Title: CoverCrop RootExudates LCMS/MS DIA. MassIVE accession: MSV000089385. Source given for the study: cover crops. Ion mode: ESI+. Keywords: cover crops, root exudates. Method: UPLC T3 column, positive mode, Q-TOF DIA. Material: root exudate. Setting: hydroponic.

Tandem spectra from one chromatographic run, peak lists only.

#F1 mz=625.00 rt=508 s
m/z	intensity
84.960	71
149.024	56
160.076	88
185.154	68
201.047	88
203.106	79
207.066	80
210.087	59
276.102	247
277.105	58
279.094	85
314.284	48
316.300	57
328.301	89
347.220	53
423.199	1000
424.202	209
425.209	45
429.190	114
497.238	81
515.263	413
516.266	109
533.329	291
534.334	73
617.329	130
619.181	49
621.418	320
622.422	93

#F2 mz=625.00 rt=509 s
m/z	intensity
84.960	116
160.077	59
201.047	48
203.107	71
207.066	44
210.086	47
276.103	403
277.105	73
279.094	53
328.300	50
423.200	1000
424.203	213
425.208	42
429.190	44
497.238	45
515.265	226
516.267	62
533.330	163
617.331	52
621.419	217
622.423	63

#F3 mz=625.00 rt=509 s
m/z	intensity
160.077	54
175.113	47
201.047	48
203.106	78
210.086	44
276.102	581
277.106	109
279.094	49
311.128	45
328.300	49
397.184	44
423.199	1000
424.203	204
425.208	43
515.263	141
533.329	115
617.330	47
621.418	230
622.422	72

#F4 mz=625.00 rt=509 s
m/z	intensity
160.077	72
175.113	51
201.047	66
203.107	98
210.086	42
276.102	913
277.106	179
279.094	68
305.110	107
311.127	155
328.300	53
397.183	60
423.199	1000
424.202	205
425.208	47
515.263	74
533.329	68
599.264	70
621.418	282
622.420	86

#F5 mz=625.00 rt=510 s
m/z	intensity
115.055	43
160.076	67
175.113	44
201.047	77
203.107	84
276.102	1000
277.106	193
279.094	76
305.110	171
311.127	222
328.300	49
397.183	53
423.199	596
424.202	120
593.247	58
599.264	126
621.418	281
622.422	90

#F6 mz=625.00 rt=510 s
m/z	intensity
115.054	41
136.922	54
142.939	46
160.077	93
175.114	47
201.047	114
203.106	79
276.102	1000
277.106	200
279.094	121
289.133	42
305.110	238
311.127	312
316.300	42
328.300	66
330.315	44
397.183	49
423.199	424
424.202	88
593.247	80
599.264	181
600.267	42
621.418	352
622.422	102

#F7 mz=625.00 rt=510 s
m/z	intensity
91.055	57
115.055	60
123.081	68
136.922	87
142.939	69
160.076	132
175.114	84
201.047	176
203.106	120
276.102	1000
277.106	188
279.094	171
289.132	67
305.110	365
311.127	508
312.130	60
316.299	62
328.300	108
330.316	64
397.184	63
423.199	542
424.202	105
577.356	90
593.246	129
599.263	280
600.267	73
621.418	571
622.422	169

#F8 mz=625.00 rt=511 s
m/z	intensity
84.960	75
91.054	84
115.055	71
119.085	90
123.081	83
136.922	116
142.938	93
160.076	186
175.113	123
201.046	221
203.107	210
276.102	659
277.105	128
279.094	212
289.132	97
305.110	502
311.126	672
316.300	81
328.300	147
330.316	98
423.199	1000
424.202	213
577.355	216
593.247	166
599.263	356
600.266	94
621.417	821
622.421	252

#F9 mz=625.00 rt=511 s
m/z	intensity
91.055	54
119.086	64
123.081	52
136.922	70
142.939	55
147.117	55
160.077	114
175.114	114
185.154	54
201.047	162
203.107	194
263.129	57
276.103	180
279.094	157
289.132	54
305.110	298
311.127	404
316.301	61
328.300	90
423.199	1000
424.202	209
425.208	58
577.356	188
593.247	103
599.264	220
600.269	58
621.419	549
622.421	171

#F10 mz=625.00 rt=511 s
m/z	intensity
119.086	44
136.922	47
142.938	42
147.117	46
160.076	83
175.113	100
201.047	96
203.107	180
210.087	41
251.108	64
263.129	51
276.103	47
277.144	52
279.094	99
289.133	41
305.110	210
311.127	278
328.300	65
423.199	1000
424.202	205
425.210	60
547.344	48
577.355	147
578.361	42
593.246	64
599.264	148
621.418	401
622.421	116

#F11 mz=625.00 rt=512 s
m/z	intensity
119.086	40
136.922	41
147.117	42
160.076	73
175.113	86
201.047	79
203.107	160
210.087	48
251.107	88
263.128	50
277.144	53
279.095	76
305.110	169
311.127	226
328.301	51
423.199	1000
424.203	205
425.209	63
547.345	60
577.355	104
593.247	52
599.264	119
621.418	347
622.422	106

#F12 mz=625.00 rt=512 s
m/z	intensity
119.086	41
160.076	73
175.113	76
201.047	78
203.107	148
210.087	54
251.107	124
263.129	49
277.144	46
279.094	83
305.110	155
311.127	217
328.300	54
423.199	1000
424.203	200
425.210	68
547.345	70
577.355	74
593.247	49
599.264	121
621.418	360
622.422	115

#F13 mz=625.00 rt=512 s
m/z	intensity
84.960	52
119.086	44
136.922	44
142.939	41
160.077	96
175.114	80
201.047	103
203.107	130
210.087	47
251.108	193
263.127	40
277.145	45
279.094	100
305.110	200
311.127	285
314.284	44
316.300	48
328.300	79
423.200	1000
424.203	201
425.211	77
547.345	114
577.355	52
593.247	58
599.265	148
621.418	467
622.422	146

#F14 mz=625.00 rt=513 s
m/z	intensity
84.961	83
105.071	59
136.922	66
142.939	60
160.076	154
175.115	83
200.201	218
201.047	152
203.106	109
251.108	372
252.111	68
279.094	156
289.134	62
305.110	302
311.127	424
314.285	112
316.300	89
328.301	122
330.315	58
340.300	72
423.200	1000
424.203	201
425.213	115
547.345	216
593.248	79
599.265	220
621.418	764
622.421	217

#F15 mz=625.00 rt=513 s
m/z	intensity
84.960	95
88.076	115
91.055	74
102.092	103
136.923	66
160.076	152
200.201	1000
201.047	168
201.204	138
251.107	502
252.110	101
279.094	164
305.110	299
311.127	446
314.285	166
316.300	83
328.301	142
330.316	68
340.300	77
423.199	571
424.203	116
425.214	96
547.344	278
548.350	73
593.249	71
599.263	198
621.415	830
622.419	257

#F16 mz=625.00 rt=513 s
m/z	intensity
88.076	135
102.092	111
116.107	42
160.076	56
200.201	1000
201.047	57
201.205	148
251.107	218
279.093	50
305.109	80
311.127	144
314.284	55
328.300	52
423.198	93
547.345	123
599.263	60
621.413	295
622.417	84

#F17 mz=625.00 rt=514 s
m/z	intensity
88.076	168
102.092	153
116.107	52
200.202	1000
201.204	175
251.107	145
311.127	74
423.199	46
547.345	72
621.411	164
622.415	50

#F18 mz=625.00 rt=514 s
m/z	intensity
88.076	202
102.092	182
116.107	65
200.202	1000
201.205	213
251.107	119
311.127	48
423.199	57
547.345	62
621.410	121

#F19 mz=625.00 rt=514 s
m/z	intensity
88.076	145
102.092	128
116.107	46
200.202	1000
201.205	120
251.107	61
423.199	62
621.411	56

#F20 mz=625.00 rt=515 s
m/z	intensity
88.076	131
102.092	111
116.107	42
200.201	1000
201.205	151
251.107	48
423.199	94
621.413	40

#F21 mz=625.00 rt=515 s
m/z	intensity
88.076	207
102.092	172
116.107	67
200.202	1000
201.205	199
251.107	69
330.335	61
423.199	254
424.202	51
509.236	44
547.345	59
621.415	54

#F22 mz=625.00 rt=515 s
m/z	intensity
88.076	165
102.092	146
116.108	51
200.202	1000
201.205	168
251.108	70
330.334	69
423.199	353
424.202	71
509.237	65
547.345	67
621.417	58

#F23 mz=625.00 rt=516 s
m/z	intensity
88.076	134
102.092	116
116.107	43
160.076	49
200.201	1000
201.047	48
201.204	134
251.107	78
279.094	50
328.299	47
330.331	72
423.198	480
424.202	103
425.211	54
509.236	120
547.345	90
621.416	74

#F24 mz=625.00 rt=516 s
m/z	intensity
84.960	75
88.076	120
91.055	48
102.092	112
105.071	58
123.081	47
160.076	105
200.201	1000
201.047	93
201.205	129
203.107	60
210.086	55
251.108	177
279.095	89
316.300	71
328.300	100
330.316	60
330.333	70
340.301	63
423.199	729
424.202	154
425.213	112
496.264	82
509.236	273
510.240	71
547.345	172
548.350	47
621.417	133

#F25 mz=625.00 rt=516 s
m/z	intensity
84.960	187
91.054	115
105.070	135
160.076	238
200.201	832
201.047	259
201.204	109
203.107	102
251.107	524
252.110	105
279.094	251
316.300	150
328.300	230
330.317	183
333.204	108
335.219	102
340.300	138
342.315	125
423.199	1000
424.202	192
425.214	227
429.189	129
496.264	275
496.765	121
509.236	709
510.239	143
547.344	330
621.418	254

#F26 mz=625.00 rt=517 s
m/z	intensity
84.960	263
91.054	146
105.070	182
123.081	149
160.076	340
200.201	434
201.047	388
251.108	1000
252.110	155
279.094	343
286.311	175
316.300	204
328.300	322
330.316	252
333.204	144
335.220	162
340.300	202
342.316	173
343.133	148
423.200	673
425.214	316
429.188	200
496.264	337
496.767	182
509.236	973
510.240	234
547.344	351
621.417	286

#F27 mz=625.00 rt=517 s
m/z	intensity
84.960	203
91.055	124
105.071	161
117.059	151
123.080	119
160.076	317
200.202	146
201.047	286
251.107	1000
252.110	141
279.094	286
286.311	118
316.301	136
328.300	280
330.316	211
337.115	125
340.300	155
342.316	153
343.132	195
423.199	258
425.214	221
429.189	226
496.263	200
509.237	698
510.240	156
518.276	122
547.343	250
621.419	206

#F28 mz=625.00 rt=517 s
m/z	intensity
84.961	193
91.054	131
105.071	160
117.058	153
123.081	112
160.076	314
201.047	271
251.108	1000
252.110	190
279.094	262
316.300	130
328.299	229
330.316	206
335.220	120
337.115	168
340.301	152
342.315	138
343.132	302
423.199	131
425.216	202
429.188	204
496.263	115
509.236	476
510.240	107
518.276	204
518.778	119
547.344	189
621.417	175

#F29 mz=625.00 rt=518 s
m/z	intensity
84.960	169
91.055	123
105.071	165
117.058	160
119.086	94
160.076	311
201.047	252
251.108	1000
252.111	174
279.095	249
316.300	135
328.300	252
330.316	161
335.220	121
337.116	208
340.301	122
342.316	122
343.132	369
389.231	94
423.201	127
425.215	203
429.190	189
430.225	140
509.237	340
518.278	324
518.779	141
547.345	140
621.419	141

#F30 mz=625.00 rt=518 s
m/z	intensity
84.960	225
91.054	134
105.070	182
117.059	194
123.081	134
133.087	124
160.076	346
201.047	292
251.107	1000
252.111	168
279.095	303
316.301	143
328.299	258
330.315	157
337.115	260
340.300	166
342.315	147
343.132	498
378.142	129
423.199	181
425.215	220
429.188	163
430.222	162
509.236	315
518.277	380
518.779	173
519.284	129
621.415	123

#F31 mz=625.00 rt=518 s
m/z	intensity
84.960	269
91.054	191
105.071	257
117.059	195
123.080	153
160.076	448
201.047	361
251.108	1000
279.095	380
316.300	185
328.300	322
330.316	202
335.221	178
337.115	365
340.300	205
342.315	210
343.132	703
359.240	182
378.142	181
423.199	401
425.214	404
429.191	156
430.226	165
509.237	470
518.278	398
518.779	182
540.289	169
621.416	161

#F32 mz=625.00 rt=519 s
m/z	intensity
84.960	381
91.054	225
98.984	200
105.070	367
123.081	216
160.076	565
201.047	545
251.107	797
279.094	512
316.300	259
328.300	433
330.317	302
337.115	515
340.300	298
342.317	302
343.132	1000
355.216	213
359.240	455
378.142	236
423.200	947
425.215	617
509.237	795
510.242	208
511.253	203
518.277	365
540.291	473
540.792	235
621.417	206

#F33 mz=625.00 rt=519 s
m/z	intensity
84.960	329
91.054	183
105.070	315
123.081	191
160.076	429
201.047	427
251.107	375
279.094	454
316.301	209
328.301	365
330.315	257
337.114	455
339.249	263
340.301	249
342.317	237
343.132	852
355.217	189
359.240	682
378.142	181
423.199	1000
424.203	217
425.214	508
452.238	327
509.236	813
510.242	201
511.253	408
540.289	558
540.793	281

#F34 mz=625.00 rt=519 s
m/z	intensity
84.960	240
91.055	145
105.070	275
160.076	361
201.047	337
279.095	370
316.300	161
328.300	286
330.317	197
337.116	387
339.250	186
340.301	173
342.317	162
343.132	667
355.216	146
359.240	700
361.237	152
378.142	163
423.200	1000
424.203	212
425.215	371
452.238	297
452.739	150
509.236	603
511.252	750
512.254	186
540.290	461
540.791	234

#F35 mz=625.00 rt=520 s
m/z	intensity
84.960	167
91.054	106
105.070	199
123.081	96
160.076	237
201.047	226
269.248	93
279.094	257
316.300	103
328.300	191
330.317	123
337.115	262
340.300	126
342.316	122
343.132	460
359.240	548
360.245	104
423.199	733
424.202	151
425.214	211
452.238	241
452.740	111
509.237	366
511.252	1000
512.255	230
540.290	261
540.792	139
562.305	101

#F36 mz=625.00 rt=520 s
m/z	intensity
84.960	109
91.055	61
105.071	111
123.081	57
160.076	176
201.047	155
279.094	150
316.301	69
328.301	135
330.315	88
337.114	175
340.300	78
342.315	88
343.132	296
359.241	328
378.141	61
423.200	487
424.202	95
425.214	131
429.190	67
452.238	121
452.740	55
509.236	157
511.252	1000
512.255	228
540.291	104
562.304	126
562.806	69

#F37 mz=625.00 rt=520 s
m/z	intensity
84.960	79
91.055	44
105.070	89
160.076	120
201.047	101
279.094	97
305.175	43
316.300	46
328.301	87
330.315	51
337.115	135
340.301	60
342.315	66
343.132	210
359.240	168
365.196	47
423.200	385
424.203	67
425.214	84
429.190	54
452.239	51
474.252	78
509.235	79
511.252	1000
512.256	242
513.259	47
562.303	131
562.807	70

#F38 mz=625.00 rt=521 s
m/z	intensity
84.960	68
91.055	41
105.070	84
160.076	104
201.047	93
279.094	98
305.172	41
316.300	47
328.300	73
330.314	45
337.115	124
340.300	52
342.317	60
343.131	187
359.238	89
365.196	49
423.199	348
424.203	72
425.213	66
474.250	118
474.753	57
509.235	51
511.251	1000
512.255	229
513.258	55
562.302	128
562.804	67

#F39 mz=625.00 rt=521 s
m/z	intensity
84.960	69
105.070	80
160.076	88
201.047	92
279.094	83
305.174	42
328.300	76
330.315	43
337.115	123
340.300	45
342.315	50
343.132	188
359.239	41
365.198	53
423.200	339
424.202	70
425.214	61
474.252	147
474.753	69
509.236	46
511.252	1000
512.255	249
513.259	49
562.304	96
562.805	55
584.315	41

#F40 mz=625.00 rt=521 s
m/z	intensity
84.960	57
91.055	40
100.077	42
105.070	75
160.076	91
201.047	92
279.094	88
305.175	48
316.300	41
328.300	69
337.115	114
340.300	45
342.316	54
343.132	185
365.195	42
423.199	300
424.203	62
425.214	62
474.252	142
474.752	54
509.239	47
511.252	1000
512.256	244
513.258	48
562.302	54
584.317	73
584.818	41

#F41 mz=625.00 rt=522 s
m/z	intensity
84.960	65
100.076	46
105.071	84
160.076	90
201.047	91
279.094	93
305.175	47
328.300	74
330.316	46
337.115	114
340.300	43
342.315	50
343.132	174
365.196	49
423.199	239
424.202	49
425.214	55
474.251	107
474.753	49
496.265	57
509.237	47
511.252	1000
512.255	241
513.258	53
584.316	99
584.818	59

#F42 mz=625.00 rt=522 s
m/z	intensity
84.960	71
100.076	42
105.070	77
160.076	96
201.047	97
279.095	97
298.348	157
299.220	106
305.175	46
328.300	81
330.316	52
337.116	104
340.302	50
342.315	60
343.132	147
365.197	47
387.272	53
423.200	151
425.215	55
474.252	42
496.265	177
496.766	92
511.252	1000
512.256	246
513.259	50
584.317	97
584.818	49
606.327	45

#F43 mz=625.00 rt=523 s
m/z	intensity
84.960	82
100.076	48
105.070	89
160.076	105
201.047	95
279.094	106
298.347	223
299.220	165
317.210	44
328.300	78
330.316	59
337.114	90
340.301	54
342.316	60
343.132	132
365.197	52
387.270	76
423.200	120
425.213	49
496.263	234
496.767	135
497.268	47
511.252	1000
512.255	232
513.259	50
584.317	61
606.330	90
606.832	57

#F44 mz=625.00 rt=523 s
m/z	intensity
84.960	79
91.054	40
105.070	81
123.081	45
160.076	102
201.047	106
279.094	115
298.347	201
299.220	202
316.301	50
317.211	51
328.300	75
330.316	55
337.115	63
340.300	58
342.317	71
343.131	100
365.197	50
387.271	86
423.200	103
496.263	217
496.766	112
511.251	1000
512.255	250
513.259	45
518.277	56
606.328	110
606.831	67

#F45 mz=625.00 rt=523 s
m/z	intensity
84.960	74
105.070	81
160.076	99
201.047	92
279.094	102
298.347	130
299.220	168
317.211	47
328.300	73
330.316	47
337.116	43
340.301	50
342.316	59
343.132	74
365.196	46
387.271	73
423.199	105
496.265	145
496.766	64
509.237	44
511.252	1000
512.255	234
513.258	50
518.277	119
518.780	55
606.328	96
606.832	55

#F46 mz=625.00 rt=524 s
m/z	intensity
84.960	71
105.070	68
160.076	84
201.047	90
279.094	85
298.348	59
299.219	120
317.208	44
328.300	62
330.315	45
342.316	64
343.132	52
387.270	56
423.199	133
496.264	69
509.237	61
511.252	1000
512.255	246
513.258	51
518.277	194
518.779	105
519.279	44
606.328	65

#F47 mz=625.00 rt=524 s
m/z	intensity
84.960	78
105.070	77
160.076	89
201.047	96
279.094	98
299.220	80
304.301	48
317.208	44
328.301	76
330.315	49
340.300	48
342.316	61
365.196	42
387.271	55
423.198	148
509.236	93
511.251	1000
512.255	250
513.255	47
518.277	263
518.779	134
519.281	59
545.311	43
606.328	42

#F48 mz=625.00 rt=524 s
m/z	intensity
84.960	89
105.071	82
160.076	97
201.047	94
279.094	111
299.220	68
304.301	70
305.174	40
316.301	41
317.209	53
328.300	70
330.316	61
340.301	56
342.315	72
365.195	46
387.272	49
413.197	58
423.199	150
509.236	135
511.251	1000
512.255	237
513.258	48
518.277	266
518.779	130
519.282	56
540.289	60
545.312	42

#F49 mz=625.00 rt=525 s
m/z	intensity
84.960	106
105.070	98
123.081	56
133.087	52
160.076	137
192.139	72
201.046	134
279.094	137
304.301	96
316.299	60
317.210	76
319.224	49
328.300	96
330.315	79
340.300	77
342.314	100
387.271	52
413.194	65
423.200	151
509.235	200
511.251	1000
512.254	241
513.258	49
518.276	251
518.778	129
519.282	59
540.289	171
540.792	98

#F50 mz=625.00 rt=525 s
m/z	intensity
84.960	159
91.055	73
105.070	124
123.081	68
160.076	184
192.139	111
201.047	195
279.094	205
304.301	112
316.300	74
317.211	118
319.225	81
328.299	137
330.316	109
335.220	81
340.301	93
342.316	131
413.196	75
423.199	138
509.236	285
510.241	71
511.252	1000
512.255	227
518.276	200
518.777	103
540.290	409
540.791	234
541.291	86

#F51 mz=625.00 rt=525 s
m/z	intensity
84.960	209
91.054	91
95.086	84
105.070	163
109.101	83
123.080	90
160.076	245
187.112	102
192.139	120
201.047	273
279.094	272
304.301	110
316.301	85
317.210	136
319.225	100
328.301	176
330.316	136
335.218	102
340.298	112
342.316	168
423.201	154
509.236	342
511.251	1000
512.255	250
518.277	128
540.290	683
540.791	396
541.293	143
